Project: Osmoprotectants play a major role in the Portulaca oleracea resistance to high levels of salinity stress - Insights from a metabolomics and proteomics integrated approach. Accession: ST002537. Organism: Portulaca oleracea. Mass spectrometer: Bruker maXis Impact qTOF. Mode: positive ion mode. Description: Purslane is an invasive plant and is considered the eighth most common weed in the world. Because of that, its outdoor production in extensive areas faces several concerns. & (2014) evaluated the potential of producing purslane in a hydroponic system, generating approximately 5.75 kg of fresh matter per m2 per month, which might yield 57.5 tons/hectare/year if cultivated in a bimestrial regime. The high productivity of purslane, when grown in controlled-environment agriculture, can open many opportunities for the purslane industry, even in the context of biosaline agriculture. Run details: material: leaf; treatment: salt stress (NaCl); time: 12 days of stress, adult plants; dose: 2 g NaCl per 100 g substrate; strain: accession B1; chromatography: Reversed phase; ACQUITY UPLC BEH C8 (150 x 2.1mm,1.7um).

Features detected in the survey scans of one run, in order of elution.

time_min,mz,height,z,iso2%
11.01,784.662,1.3e3,-,-
11.01,778.235,9.5e2,-,-
11.03,780.559,1.0e3,-,-
11.04,339.346,1.2e3,-,-
11.04,308.195,8.1e2,-,-
11.05,897.146,1.1e3,-,-
11.05,925.664,8.9e2,-,-
11.06,874.972,8.4e2,-,-
11.06,345.133,1.4e3,-,-
11.09,430.916,9.5e2,-,-
11.09,486.308,8.3e2,-,-
11.11,306.896,9.5e2,-,-
11.11,805.593,1.3e3,-,-
11.11,923.015,1.1e3,-,-
11.11,300.897,8.5e2,-,-
11.12,329.006,1.5e3,-,-
11.12,902.751,9.9e2,-,-
11.14,315.158,8.7e2,-,-
11.14,832.242,8.3e2,-,-
11.15,531.854,1.6e3,-,-
11.16,983.707,8.4e2,2,-
11.17,388.256,9.2e2,-,-
11.17,681.497,9.1e2,-,-
11.19,339.347,9.8e2,-,-
11.19,360.324,9.1e2,-,-
11.19,468.392,9.0e2,-,-
11.21,424.898,1.2e3,-,-
11.21,711.608,8.7e2,-,-
11.22,359.317,9.4e2,-,-
11.22,777.901,9.1e2,-,-
11.22,722.517,8.8e2,-,-
11.24,453.787,1.4e3,-,-
11.24,513.844,1.2e3,-,-
11.24,367.114,8.6e2,-,-
11.25,925.665,1.0e3,-,-
11.25,896.646,1.0e3,-,-
11.25,930.851,9.6e2,-,-
11.26,654.332,9.0e2,-,-
11.26,1521.977,9.0e2,-,-
11.27,897.146,1.1e3,-,-
